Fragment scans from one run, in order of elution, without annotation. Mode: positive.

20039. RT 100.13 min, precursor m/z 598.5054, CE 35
strong (>30%): 299.183 327.324 409.455 437.486 465.453
medium (5-30%): 353.377 355.377 381.296 579.587 580.932 581.532
weak (<5%): 383.258 567.646 580.289

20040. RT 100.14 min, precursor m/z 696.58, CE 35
strong (>30%): 591.467 664.410 665.384
medium (5-30%): 383.252 397.366 409.457 451.477 563.600 609.367 678.907 679.633
weak (<5%): 381.398 425.524 479.465 507.483 535.432 608.364

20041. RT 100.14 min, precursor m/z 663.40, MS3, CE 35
strong (>30%): 551.369 607.361
medium (5-30%): 495.409

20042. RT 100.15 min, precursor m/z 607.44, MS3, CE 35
strong (>30%): 551.299
medium (5-30%): 495.392
weak (<5%): 331.552

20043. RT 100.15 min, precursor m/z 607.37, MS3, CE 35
strong (>30%): 495.362 551.305

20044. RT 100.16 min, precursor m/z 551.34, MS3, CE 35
strong (>30%): 495.393

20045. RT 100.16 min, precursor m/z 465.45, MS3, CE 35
strong (>30%): 247.294 265.220
medium (5-30%): 155.029 165.115 182.947 201.269 229.284 237.182 303.456 344.177 447.481
weak (<5%): 161.160 166.944 191.040 209.143 257.289

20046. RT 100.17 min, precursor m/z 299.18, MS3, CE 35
strong (>30%): 98.857 126.888
medium (5-30%): 109.080 180.718

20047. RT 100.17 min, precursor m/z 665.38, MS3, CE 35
strong (>30%): 553.360 608.426 609.443
medium (5-30%): 496.320 497.447 552.452 607.559

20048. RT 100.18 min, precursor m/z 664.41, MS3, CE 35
strong (>30%): 552.461 608.490
medium (5-30%): 551.363 607.452

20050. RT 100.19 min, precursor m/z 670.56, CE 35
strong (>30%): 397.316 565.494 653.128
medium (5-30%): 355.250 383.408 537.598 652.361
weak (<5%): 411.379 424.901 465.548

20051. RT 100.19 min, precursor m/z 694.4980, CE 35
strong (>30%): 663.391
medium (5-30%): 607.331

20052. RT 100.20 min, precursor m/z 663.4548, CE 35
strong (>30%): 551.318 607.374
medium (5-30%): 495.301

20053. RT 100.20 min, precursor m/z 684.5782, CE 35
strong (>30%): 397.431 565.482
medium (5-30%): 355.351 383.408 425.348 537.531 666.350
weak (<5%): 411.426 667.253

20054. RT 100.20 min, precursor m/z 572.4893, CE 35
strong (>30%): 299.315 327.305 411.432 439.445
medium (5-30%): 355.407 383.396
weak (<5%): 554.019 554.641

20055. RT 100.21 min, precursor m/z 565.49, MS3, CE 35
strong (>30%): 245.264 253.220 263.403 281.216
medium (5-30%): 164.962 175.056 179.043 189.335 196.817 207.130 211.092 217.152 225.082 235.060 271.168
weak (<5%): 221.147 235.747 239.120 243.605 308.807 408.195

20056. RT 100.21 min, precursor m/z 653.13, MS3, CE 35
strong (>30%): 401.405 634.864
medium (5-30%): 494.565

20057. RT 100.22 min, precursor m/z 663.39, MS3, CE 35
strong (>30%): 551.385 607.368
weak (<5%): 495.362

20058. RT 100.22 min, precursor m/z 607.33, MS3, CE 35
strong (>30%): 551.343
medium (5-30%): 495.442

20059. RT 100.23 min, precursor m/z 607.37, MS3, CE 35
strong (>30%): 551.316
medium (5-30%): 495.394

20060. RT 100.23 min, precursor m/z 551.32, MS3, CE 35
strong (>30%): 495.331

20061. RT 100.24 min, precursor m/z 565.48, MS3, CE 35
strong (>30%): 179.215 217.273 245.394 253.229 263.231 281.104
medium (5-30%): 163.215 169.245 175.251 181.216 193.335 207.327 211.087 213.573 235.384 271.193 329.373 355.347
weak (<5%): 189.461 239.004 482.621

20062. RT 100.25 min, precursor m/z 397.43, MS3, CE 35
strong (>30%): 217.290 235.209 253.283
medium (5-30%): 118.928 125.226 152.754 157.122 176.906 179.096 206.940 223.280 225.175 245.079 271.048
weak (<5%): 136.994 149.008 174.932

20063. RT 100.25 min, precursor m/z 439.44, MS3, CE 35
strong (>30%): 135.106 210.743 239.044 296.737 297.469
medium (5-30%): 136.841 139.020 263.761 422.281

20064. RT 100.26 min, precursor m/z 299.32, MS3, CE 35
strong (>30%): 127.041 155.056
medium (5-30%): 98.727 137.193 287.980
weak (<5%): 144.970

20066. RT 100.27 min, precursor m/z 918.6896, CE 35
strong (>30%): 576.586 900.672
medium (5-30%): 594.164

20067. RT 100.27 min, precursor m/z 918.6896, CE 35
strong (>30%): 576.537 900.498 901.900
medium (5-30%): 344.677 577.659 661.648 687.096 890.704 901.240
weak (<5%): 551.766 594.709 668.423 729.664 756.503 776.279 846.114

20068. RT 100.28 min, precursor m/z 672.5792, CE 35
strong (>30%): 655.381
medium (5-30%): 397.371 398.348 399.322 426.423 523.553 538.488 551.148 566.608 567.691 654.475
weak (<5%): 355.129 357.274 372.843 425.427 427.381 473.410 556.935 579.178 623.579 641.323

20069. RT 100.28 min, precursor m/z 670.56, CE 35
strong (>30%): 397.400 565.595 653.026
medium (5-30%): 355.292 383.385 425.356 537.508
weak (<5%): 465.410 652.226

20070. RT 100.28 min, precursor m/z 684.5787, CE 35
strong (>30%): 397.307 425.407 565.490
medium (5-30%): 355.421 383.349 537.345
weak (<5%): 667.261

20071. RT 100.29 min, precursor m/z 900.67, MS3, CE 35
strong (>30%): 254.379 558.447 626.215 644.897 725.066 738.480 812.781
medium (5-30%): 450.754 560.740 576.849

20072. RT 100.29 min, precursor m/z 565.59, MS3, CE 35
strong (>30%): 245.233 253.090 263.159 281.239
medium (5-30%): 161.183 165.220 178.933 192.888 197.095 199.166 217.193 225.416 235.179 271.149 299.200 453.644 547.223
weak (<5%): 167.165 169.100 175.180 211.202

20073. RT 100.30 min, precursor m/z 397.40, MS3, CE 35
strong (>30%): 253.173
medium (5-30%): 134.957 161.123 165.268 217.197 225.103 235.215 271.078
weak (<5%): 124.867 136.227 152.994 189.077

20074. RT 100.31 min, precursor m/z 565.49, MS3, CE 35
strong (>30%): 217.309 253.190 263.368 281.102
medium (5-30%): 175.270 199.236 207.394 211.322 225.466 235.366 239.536 271.020
weak (<5%): 244.851

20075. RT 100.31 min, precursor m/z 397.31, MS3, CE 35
strong (>30%): 253.178
medium (5-30%): 109.539 147.390 165.066 178.822 189.151 197.120 207.124 217.144 225.034 235.250 271.028
weak (<5%): 124.825

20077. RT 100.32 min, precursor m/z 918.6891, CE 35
strong (>30%): 900.580
medium (5-30%): 558.797 576.555 738.629
weak (<5%): 756.448 883.078

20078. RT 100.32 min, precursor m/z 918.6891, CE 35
strong (>30%): 576.573 900.600 901.667
medium (5-30%): 575.927 577.632 594.254 738.444 739.723
weak (<5%): 558.518 595.234 756.078

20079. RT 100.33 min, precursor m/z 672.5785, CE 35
strong (>30%): 566.623 567.607 654.602 655.288
medium (5-30%): 355.439 397.378 398.446 399.492 425.459 522.643 537.515 565.847 641.204 653.785
weak (<5%): 419.389 426.214 539.524 558.791 623.563

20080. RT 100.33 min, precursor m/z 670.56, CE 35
strong (>30%): 397.305 565.499 653.101
medium (5-30%): 355.354 383.396 425.437 537.572 652.018

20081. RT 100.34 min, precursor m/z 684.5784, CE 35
strong (>30%): 397.445 565.585
medium (5-30%): 355.259 383.386 425.349 537.557
weak (<5%): 666.437

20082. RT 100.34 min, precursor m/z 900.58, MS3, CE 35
strong (>30%): 340.359 486.434 558.159 558.798 561.153 576.606 720.606 799.474 881.878
medium (5-30%): 801.891

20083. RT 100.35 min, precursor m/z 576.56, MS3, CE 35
strong (>30%): 236.263 558.487
medium (5-30%): 254.424 335.752 354.428 480.240

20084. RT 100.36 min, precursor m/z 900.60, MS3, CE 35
strong (>30%): 558.635 576.579
medium (5-30%): 340.500 546.635 558.021 560.870 738.588 882.360
weak (<5%): 282.393 364.538 747.730

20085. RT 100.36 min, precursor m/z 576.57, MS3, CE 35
strong (>30%): 236.260
medium (5-30%): 340.432 546.865

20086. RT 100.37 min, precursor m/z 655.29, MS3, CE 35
strong (>30%): 266.865 373.239 390.467 417.312 440.904 445.026 551.538 566.898
medium (5-30%): 187.137 403.029 485.260 507.301 611.450 637.495

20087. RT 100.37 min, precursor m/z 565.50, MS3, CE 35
strong (>30%): 253.153 263.169 281.126
medium (5-30%): 165.249 179.114 189.260 207.403 211.102 217.076 225.259 235.141 245.159 299.495 547.640
weak (<5%): 163.237 203.204

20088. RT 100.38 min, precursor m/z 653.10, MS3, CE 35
strong (>30%): 340.055 412.541 565.060 592.722 606.211 609.624

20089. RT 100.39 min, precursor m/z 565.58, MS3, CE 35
strong (>30%): 235.337 245.294 253.145 263.346 281.095
medium (5-30%): 165.035 193.042 206.585 210.779 217.209 271.327 299.158
weak (<5%): 169.183 185.126 309.062

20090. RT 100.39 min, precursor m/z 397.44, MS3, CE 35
strong (>30%): 253.161
medium (5-30%): 217.288 225.195 238.214 271.059 281.259 327.174
weak (<5%): 137.195 153.324 179.271 191.310 221.295 235.358

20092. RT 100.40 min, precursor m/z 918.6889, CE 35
strong (>30%): 576.539 756.732 873.819 900.779
medium (5-30%): 467.541 537.598 636.551 654.622 668.028 690.548 692.633 695.001 745.598 750.779 774.932 799.759 803.841 804.690 817.090 830.560 847.405 871.551

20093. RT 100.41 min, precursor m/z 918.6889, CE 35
strong (>30%): 576.563 900.628
medium (5-30%): 577.667 594.295 901.704
weak (<5%): 738.742

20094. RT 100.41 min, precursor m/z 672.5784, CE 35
strong (>30%): 398.396 566.562 567.572 653.864 654.683 655.346
medium (5-30%): 355.409 357.385 383.331 384.379 385.422 397.430 399.371 425.480 426.431 485.444 538.591 539.609 565.604
weak (<5%): 536.949 551.415 653.001

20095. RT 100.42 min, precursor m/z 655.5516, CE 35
strong (>30%): 389.267 608.923 636.656 637.771
medium (5-30%): 314.368 343.191 366.132 370.147 382.739 390.818 443.203 483.264 523.852 535.797 553.326 556.583 594.486 600.630 606.648 609.758 623.636 625.383

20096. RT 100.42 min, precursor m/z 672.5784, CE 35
strong (>30%): 445.280 557.494 585.662 655.442 656.390
medium (5-30%): 245.118 355.141 383.274 398.381 400.449 416.670 417.318 426.257 431.492 501.440 515.328 522.350 567.220 568.613 598.360 624.640 638.521

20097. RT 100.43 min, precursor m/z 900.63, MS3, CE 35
strong (>30%): 499.747 558.223 576.370 738.633

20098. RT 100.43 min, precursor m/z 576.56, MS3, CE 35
strong (>30%): 236.336 558.559
medium (5-30%): 340.592 546.648
weak (<5%): 224.209

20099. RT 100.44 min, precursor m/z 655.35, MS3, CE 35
strong (>30%): 254.902 265.111 303.246 313.178 417.014 461.438 463.361 611.040
medium (5-30%): 268.662 551.505

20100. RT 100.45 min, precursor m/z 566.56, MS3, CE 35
strong (>30%): 281.787
medium (5-30%): 162.059 245.295 363.084

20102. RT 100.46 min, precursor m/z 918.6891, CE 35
strong (>30%): 859.287 902.074 902.974
medium (5-30%): 336.949 384.866 451.419 534.565 573.625 576.517 578.526 618.487 664.373 669.818 682.422 746.426 756.394 775.947 831.610 848.900 861.121 889.572 903.676

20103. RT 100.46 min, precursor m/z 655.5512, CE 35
strong (>30%): 636.546 637.638
medium (5-30%): 220.838 265.172 283.326 372.024 377.422 389.426 397.210 463.332 517.676 522.696 523.986 549.660 566.918 598.970 601.783 606.188 619.445 623.233
weak (<5%): 299.080 553.654

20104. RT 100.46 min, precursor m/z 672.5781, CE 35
strong (>30%): 417.325 515.517 567.506 585.663 655.681 656.458
medium (5-30%): 217.000 273.234 274.335 315.375 319.389 327.702 416.232 434.212 445.427 508.795 547.486 552.318 557.590 569.738 601.753 654.610

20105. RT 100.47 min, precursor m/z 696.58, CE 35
strong (>30%): 664.382 665.495
medium (5-30%): 383.438 397.454 409.396 425.427 451.429 563.442 590.978 591.689 609.418 678.745 679.565
weak (<5%): 381.377 608.465

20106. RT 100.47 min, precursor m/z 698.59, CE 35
strong (>30%): 383.369 397.343 398.324 564.738 565.677 591.887 592.649 667.540 680.150 681.210
medium (5-30%): 381.141 382.199 393.484 399.487 425.456 426.420 453.503 561.412 593.581 610.719 649.515 666.524

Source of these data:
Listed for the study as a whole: food metagenome, blank sample
MS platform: LTQ-FT (Thermo Fisher Scientific)
Sample: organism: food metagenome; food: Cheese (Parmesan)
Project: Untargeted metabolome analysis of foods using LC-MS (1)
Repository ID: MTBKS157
